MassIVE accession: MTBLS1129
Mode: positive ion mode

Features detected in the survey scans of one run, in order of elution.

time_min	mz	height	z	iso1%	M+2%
2.87	501.944	2.9e3	-	-	-
2.87	322.352	2.6e3	-	-	-
2.88	886.523	1.5e4	1	41	11
2.88	474.910	9.8e3	3	93	-
2.88	402.942	9.7e3	-	-	-
2.88	558.750	8.4e3	2	49	-
2.88	521.537	8.3e3	-	-	-
2.88	550.768	8.0e3	1	27	-
2.88	698.368	4.8e3	1	44	-
2.88	355.198	3.5e3	-	-	-
2.88	368.664	3.5e3	-	-	-
2.88	542.781	3.3e3	-	-	-
2.88	558.308	3.1e3	-	-	-
2.88	549.236	2.7e3	-	-	-
2.88	531.258	2.5e3	-	-	-
2.88	367.509	2.5e3	-	-	-
2.88	690.408	2.4e3	-	-	-
2.89	372.834	5.7e3	3	62	-
2.89	452.280	3.4e3	-	-	-
2.89	508.308	2.6e3	-	-	-
2.89	416.246	7.7e3	2	38	-
2.90	462.740	3.5e3	-	-	-
2.90	282.903	2.9e3	-	-	-
2.90	543.280	2.4e3	-	-	-
2.90	445.259	2.6e3	-	-	-
2.91	302.929	2.4e3	-	-	-
2.91	520.332	1.4e4	-	-	-
2.91	525.287	9.4e3	-	-	-
2.91	423.257	6.2e3	2	37	-
2.91	241.973	2.5e3	-	-	-
2.92	236.999	5.5e3	-	-	-
2.92	241.976	2.9e3	-	-	-
2.92	572.812	7.5e3	-	-	-
2.92	218.151	6.6e3	-	-	-
2.92	612.510	3.2e3	-	-	-
2.92	591.789	2.8e3	2	64	-
2.92	612.711	2.7e3	-	-	-
2.93	583.801	6.8e3	2	41	-
2.93	394.859	4.6e3	3	57	-
2.93	304.211	4.0e3	-	-	-
2.93	471.263	3.0e3	-	-	-
2.93	643.751	2.5e3	-	-	-
2.93	389.199	9.0e3	3	67	-
2.93	272.933	8.3e3	-	-	-
2.93	583.293	5.2e3	1	53	-
2.93	575.308	3.3e3	2	80	-
2.93	471.009	2.8e3	2	50	-
2.94	515.955	3.9e3	3	93	-
2.94	400.238	8.8e3	3	74	-
2.94	610.843	4.5e3	2	63	-
2.95	400.243	9.7e3	3	67	-
2.95	412.874	6.3e3	3	77	-
2.95	416.920	5.0e3	3	79	-
2.95	514.801	4.8e3	2	50	-
2.95	282.903	3.4e3	-	-	-
2.95	618.816	2.7e3	2	94	-
2.95	448.211	1.0e4	3	84	-
2.95	412.881	7.4e3	3	66	-
2.95	118.121	6.8e3	-	-	-
2.95	273.951	5.7e3	-	-	-
2.95	624.542	2.8e3	-	-	-
2.95	672.316	2.5e3	-	-	-
2.96	257.975	5.0e3	-	-	-
2.96	393.868	4.4e3	3	66	-
2.96	624.744	3.0e3	-	-	-
2.96	590.295	2.8e3	2	58	-
2.96	272.936	8.0e3	-	-	-
2.96	588.344	5.6e3	1	21	-
2.96	218.977	4.2e3	-	-	-
2.96	588.670	4.2e3	3	62	-
2.97	173.928	3.6e3	-	-	-
2.97	569.312	7.1e3	-	-	-
2.97	417.549	4.1e3	3	70	-
2.97	381.846	2.5e3	-	-	-
2.98	515.944	2.7e3	3	86	-
2.98	237.002	4.7e3	-	-	-
2.98	276.123	4.1e3	-	-	-
2.98	441.299	2.4e3	-	-	-
2.99	611.969	7.9e3	3	117	-
2.99	459.981	4.8e3	-	-	-
2.99	304.485	3.3e3	3	50	-
2.99	468.716	3.3e3	2	66	-
2.99	468.970	3.2e3	-	-	-
2.99	271.164	2.6e3	-	-	-
3.00	436.752	1.1e4	-	-	-
3.00	664.661	3.9e3	3	85	-
3.00	183.185	2.6e3	-	-	-
3.00	456.223	2.5e3	-	-	-
3.00	508.788	5.9e3	-	-	-
3.00	509.298	3.8e3	-	-	-
3.01	589.331	2.8e3	-	-	-
3.02	188.917	1.5e4	-	-	-
3.02	318.876	1.4e4	-	-	-
3.02	273.955	7.6e3	-	-	-
3.02	77.037	5.7e3	-	-	-
3.02	100.110	5.6e3	-	-	-
3.02	229.140	4.8e3	-	-	-
3.03	542.324	6.0e3	2	59	-
3.03	784.360	3.3e3	-	-	-
3.03	278.027	3.0e3	-	-	-
3.03	255.945	1.4e4	-	-	-
3.03	553.952	2.8e3	3	97	-
3.04	547.775	8.9e3	1	23	-
3.04	608.384	7.0e3	-	-	-
3.04	548.270	5.1e3	2	39	-
3.04	613.337	3.8e3	-	-	-
3.04	179.062	3.0e3	-	-	-
3.04	344.872	2.6e3	-	-	-
3.04	606.826	2.5e3	-	-	-
3.05	551.119	3.7e3	-	-	-
3.05	643.653	3.0e3	-	-	-
3.05	688.651	2.9e3	-	-	-
3.05	255.942	1.4e4	-	-	-
3.05	550.922	2.9e3	-	-	-
3.05	551.326	2.9e3	-	-	-
3.05	274.968	2.8e3	-	-	-
3.05	930.009	2.7e3	-	-	-
3.05	930.153	2.6e3	-	-	-
3.06	236.999	4.9e3	-	-	-
3.06	527.310	2.7e3	-	-	-
3.06	930.437	2.7e3	-	-	-
3.06	539.789	3.7e3	2	83	-
3.06	540.043	3.5e3	-	-	-
3.06	458.248	3.0e3	-	-	-
3.06	458.499	2.5e3	-	-	-
3.08	558.276	1.1e4	3	89	-
3.08	588.873	9.5e3	2	69	-
3.08	817.940	7.9e3	2	90	-
3.08	481.232	5.5e3	-	-	-
3.08	443.770	4.1e3	-	-	-
3.08	828.919	3.6e3	2	93	-
3.08	836.900	3.4e3	-	-	-
3.08	837.413	3.2e3	-	-	-
3.08	609.810	3.2e3	-	-	-
3.08	570.927	3.1e3	-	-	-
3.08	553.284	2.8e3	-	-	-
3.08	556.989	1.2e4	3	75	-
3.08	427.736	2.8e3	-	-	-
3.08	569.642	2.5e3	3	86	-
3.08	621.845	2.5e3	-	-	-
3.09	427.482	2.6e3	-	-	-
3.09	556.995	9.7e3	3	91	-
3.09	218.974	4.5e3	-	-	-
3.09	326.067	3.7e3	-	-	-
3.09	558.834	3.2e3	-	-	-
3.09	657.359	2.6e3	-	-	-
3.10	591.314	3.3e3	2	52	-
3.10	442.760	3.1e3	2	67	-
3.10	740.976	4.2e3	-	-	-
3.10	443.007	3.0e3	-	-	-
3.10	588.161	2.6e3	3	78	-
3.11	255.945	1.3e4	-	-	-
3.11	472.277	1.0e4	3	67	-
3.11	590.821	3.5e3	-	-	-
3.11	243.206	1.6e4	-	-	-
3.11	472.272	9.7e3	3	71	-
3.11	651.656	3.3e3	-	-	-
3.12	176.557	4.1e3	-	-	-
3.12	651.331	3.4e3	-	-	-
3.12	489.324	2.8e3	-	-	-
3.12	675.631	1.2e4	3	102	-
3.12	326.826	8.3e3	-	-	-
3.12	489.733	7.3e3	2	54	-
3.12	614.346	3.4e3	2	47	-
3.12	344.872	2.6e3	-	-	-
3.12	737.983	2.5e3	3	67	-
3.13	935.990	1.0e4	-	-	-
3.13	936.133	9.3e3	-	-	-
3.13	936.282	8.9e3	-	-	-
3.13	935.849	6.7e3	1	28	-
3.13	317.490	6.5e3	3	44	-
3.13	680.357	4.5e3	1	47	-
3.13	935.699	3.2e3	-	-	-
3.13	688.285	2.7e3	3	116	-
3.13	656.392	2.5e3	-	-	-
3.13	475.728	9.3e3	2	51	-
3.13	912.503	8.8e3	1	54	19
3.13	936.422	6.6e3	-	-	-
3.13	467.747	4.7e3	-	-	-
3.13	936.564	4.4e3	-	-	-
3.13	675.357	4.2e3	-	-	-
3.13	567.275	3.8e3	1	37	-
3.13	456.756	3.6e3	-	-	-
3.13	278.027	3.3e3	-	-	-
3.13	793.438	2.9e3	-	-	-
3.13	468.241	2.4e3	-	-	-
3.14	935.707	3.4e3	1	89	-
3.14	282.903	3.3e3	-	-	-
3.14	692.871	2.8e3	-	-	-
3.14	302.928	2.8e3	-	-	-
3.14	273.166	1.4e4	-	-	-
3.14	713.686	4.1e3	3	86	-
3.14	696.438	2.9e3	-	-	-
3.15	716.632	5.1e3	-	-	-
3.15	260.185	4.9e3	-	-	-
3.15	573.504	4.7e3	-	-	-
3.15	573.104	3.9e3	-	-	-
3.15	301.073	3.3e3	-	-	-
3.15	716.878	2.9e3	-	-	-
3.15	573.302	5.8e3	-	-	-
3.16	173.080	4.2e3	-	-	-
3.16	291.111	3.2e3	-	-	-
3.16	274.965	2.6e3	-	-	-
3.16	277.069	4.4e3	-	-	-
3.16	594.823	2.4e3	2	49	-
3.17	204.103	2.6e3	-	-	-
3.17	344.878	2.5e3	-	-	-
3.17	241.105	1.3e4	-	-	-
3.17	177.951	5.8e3	-	-	-
3.17	273.951	5.3e3	-	-	-
3.19	505.296	1.1e4	1	15	-
3.19	477.304	3.9e3	2	56	-
3.19	505.966	3.6e3	-	-	-
3.20	236.999	5.4e3	-	-	-
3.20	188.069	4.1e3	-	-	-
3.20	282.903	3.1e3	-	-	-
3.21	503.787	5.3e3	2	35	-
3.21	503.539	4.6e3	2	74	-
3.21	671.381	2.6e3	-	-	-
3.21	289.927	2.5e3	-	-	-
3.21	430.243	1.2e4	-	-	-
3.21	279.092	8.1e3	-	-	-
3.21	257.975	4.9e3	-	-	-
3.22	218.151	5.8e3	-	-	-
3.22	278.024	3.3e3	-	-	-
3.23	255.945	1.3e4	-	-	-
3.23	689.899	8.1e3	1	32	-
3.23	654.388	4.5e3	2	77	-
3.23	274.968	2.5e3	-	-	-
3.24	255.010	3.6e3	-	-	-
3.24	245.917	2.6e3	-	-	-
3.25	671.849	3.2e3	2	86	-
3.25	645.598	2.9e3	-	-	-
3.25	680.105	3.4e3	-	-	-
3.25	680.385	3.3e3	-	-	-
3.25	671.840	3.2e3	2	86	-
3.25	610.600	2.9e3	-	-	-
3.25	232.169	2.9e3	-	-	-
3.25	274.965	2.8e3	-	-	-
3.25	739.764	2.7e3	-	-	-
3.25	580.309	2.6e3	-	-	-
3.26	563.809	6.6e3	2	71	-
3.26	660.300	4.1e3	2	68	-
3.26	680.244	3.5e3	-	-	-
3.26	652.311	4.8e3	2	82	-
3.26	440.533	4.0e3	3	80	-
3.26	422.894	3.0e3	-	-	-
3.26	644.333	2.6e3	-	-	-
3.26	170.116	2.5e3	-	-	-
3.26	759.888	2.5e3	2	133	-
3.27	718.358	4.0e3	-	-	-
3.27	282.907	3.6e3	-	-	-
3.27	241.976	2.7e3	-	-	-
3.27	679.957	2.7e3	-	-	-
3.27	760.148	3.3e3	-	-	-
3.27	718.036	3.3e3	-	-	-
3.28	575.994	3.0e3	3	140	-
3.28	553.526	2.9e3	2	73	-
3.28	666.349	2.5e3	1	52	-
3.28	203.063	1.0e4	1	15	-
3.28	272.933	8.9e3	-	-	-
3.28	218.148	5.7e3	-	-	-
3.28	149.044	5.4e3	-	-	-
3.28	237.002	4.8e3	-	-	-
3.28	126.994	4.7e3	-	-	-
3.28	553.781	3.6e3	-	-	-
3.28	274.961	2.7e3	-	-	-
3.29	576.340	3.5e3	-	-	-
3.29	278.027	2.9e3	-	-	-
3.30	255.942	1.2e4	-	-	-
3.31	218.151	5.8e3	-	-	-
3.31	315.076	3.8e3	-	-	-
3.31	406.651	4.6e3	2	49	-
3.31	472.279	2.6e3	-	-	-
3.32	714.649	9.7e3	-	-	-
3.32	905.922	8.2e3	-	-	-
3.32	857.472	8.2e3	-	-	-
3.32	952.417	4.7e3	-	-	-
3.32	664.815	3.7e3	-	-	-
3.32	666.851	3.1e3	2	90	-
3.32	341.133	2.7e3	-	-	-
3.33	769.426	1.6e4	-	-	-
3.33	846.072	1.3e4	-	-	-
3.33	705.399	1.1e4	-	-	-
3.33	247.086	4.0e3	-	-	-
3.33	996.717	3.4e3	-	-	-
3.33	743.403	2.5e3	-	-	-
3.33	846.170	1.2e4	-	-	-
3.33	857.577	9.1e3	-	-	-
3.33	779.705	9.1e3	-	-	-
3.33	705.478	8.7e3	-	-	-
3.33	830.768	7.2e3	-	-	-
3.33	952.641	5.5e3	-	-	-
3.33	714.989	4.4e3	-	-	-
3.33	830.930	4.3e3	-	-	-
3.33	906.286	4.1e3	-	-	-
3.33	996.622	3.9e3	-	-	-
3.33	767.170	3.0e3	-	-	-
3.33	780.064	2.6e3	-	-	-
3.34	952.526	5.4e3	-	-	-
3.34	659.828	5.0e3	-	-	-
3.34	660.063	3.4e3	-	-	-
3.34	849.966	2.6e3	-	-	-
3.34	845.972	1.3e4	-	-	-
3.34	714.815	7.6e3	-	-	-
3.34	767.010	6.8e3	-	-	-
3.34	952.514	4.9e3	3	89	-
3.34	846.473	4.3e3	-	-	-
3.34	772.878	2.5e3	-	-	-
3.35	846.277	8.2e3	-	-	-
3.35	218.148	5.6e3	-	-	-
3.35	536.281	1.2e4	2	61	-
3.35	952.745	5.6e3	-	-	-
3.35	243.088	2.7e3	-	-	-
3.36	857.684	5.3e3	-	-	-
3.36	939.842	1.1e4	-	-	-
3.36	781.621	3.0e3	-	-	-
3.36	594.292	2.7e3	2	109	-
3.37	998.949	7.7e3	-	-	-
3.37	639.693	4.2e3	-	-	-
3.37	594.541	3.2e3	2	42	-
3.37	943.412	3.0e3	-	-	-
3.37	625.492	2.6e3	-	-	-
3.37	939.951	1.4e4	-	-	-
3.37	998.569	1.2e4	-	-	-
3.37	279.092	8.7e3	-	-	-
3.37	940.296	8.2e3	-	-	-
3.37	639.028	6.2e3	-	-	-
3.37	942.388	5.3e3	-	-	-
3.37	641.249	3.6e3	3	85	-
3.37	256.954	3.2e3	-	-	-
3.38	998.816	1.3e4	-	-	-
3.38	940.183	1.1e4	-	-	-
3.38	830.672	5.1e3	-	-	-
3.38	341.132	3.8e3	-	-	-
3.38	324.181	3.2e3	-	-	-
3.39	922.510	3.5e3	-	-	-
3.39	922.739	2.6e3	-	-	-
3.39	999.069	5.3e3	-	-	-
3.39	344.875	3.1e3	-	-	-
3.40	427.680	3.3e3	-	-	-
3.40	991.383	2.9e3	-	-	-
3.41	922.398	3.1e3	-	-	-
3.41	584.356	7.0e3	3	82	-
3.42	257.979	4.2e3	-	-	-
3.42	843.953	3.5e3	-	-	-
3.42	220.026	2.4e3	-	-	-
3.42	218.148	5.5e3	1	17	-
3.42	236.999	5.4e3	-	-	-
3.42	236.070	2.8e3	-	-	-
3.42	249.918	2.7e3	-	-	-
3.42	712.160	2.5e3	-	-	-
3.43	202.013	5.2e3	-	-	-
3.43	844.116	2.8e3	-	-	-
3.43	344.870	2.4e3	-	-	-
3.43	805.592	6.8e3	-	-	-
3.43	805.990	3.2e3	-	-	-
3.44	805.186	7.5e3	-	-	-
3.44	638.353	5.7e3	-	-	-
3.44	678.198	3.4e3	-	-	-
3.44	638.097	3.0e3	-	-	-
3.44	813.442	2.8e3	-	-	-
3.44	207.123	2.4e3	-	-	-
3.44	813.627	2.8e3	-	-	-
3.45	574.536	3.3e3	2	49	-
3.45	655.855	3.0e3	2	75	-
3.45	574.281	3.1e3	2	83	-
3.46	195.961	2.6e3	-	-	-
3.46	272.936	8.5e3	-	-	-
3.47	218.151	6.8e3	-	-	-
3.48	304.247	1.0e4	-	-	-
3.48	218.148	5.8e3	-	-	-
3.48	218.974	4.2e3	-	-	-
3.48	282.903	3.7e3	-	-	-
3.50	331.208	9.4e3	-	-	-
3.51	98.984	4.1e3	-	-	-
3.51	236.164	2.6e3	-	-	-
3.52	316.053	1.5e4	-	-	-
3.52	188.918	1.4e4	-	-	-
3.52	318.876	1.3e4	-	-	-
3.52	273.955	6.2e3	-	-	-
3.52	77.037	3.7e3	-	-	-
3.52	100.109	3.0e3	-	-	-
3.52	216.952	2.9e3	-	-	-
3.52	259.984	2.7e3	-	-	-
3.52	184.002	1.4e4	-	-	-
3.52	733.789	7.4e3	-	-	-
3.52	733.990	5.7e3	-	-	-
3.52	734.193	4.5e3	-	-	-
3.52	916.979	3.3e3	-	-	-
3.52	733.391	2.9e3	1	63	-
3.53	551.317	6.0e3	3	52	-
3.53	176.553	4.4e3	-	-	-
3.53	661.374	4.8e3	-	-	-
3.53	551.151	3.4e3	2	91	-
3.53	661.175	3.1e3	-	-	-
3.53	661.776	2.9e3	-	-	-
3.53	611.549	2.5e3	-	-	-
3.54	661.573	3.9e3	-	-	-
3.54	193.129	3.7e3	-	-	-
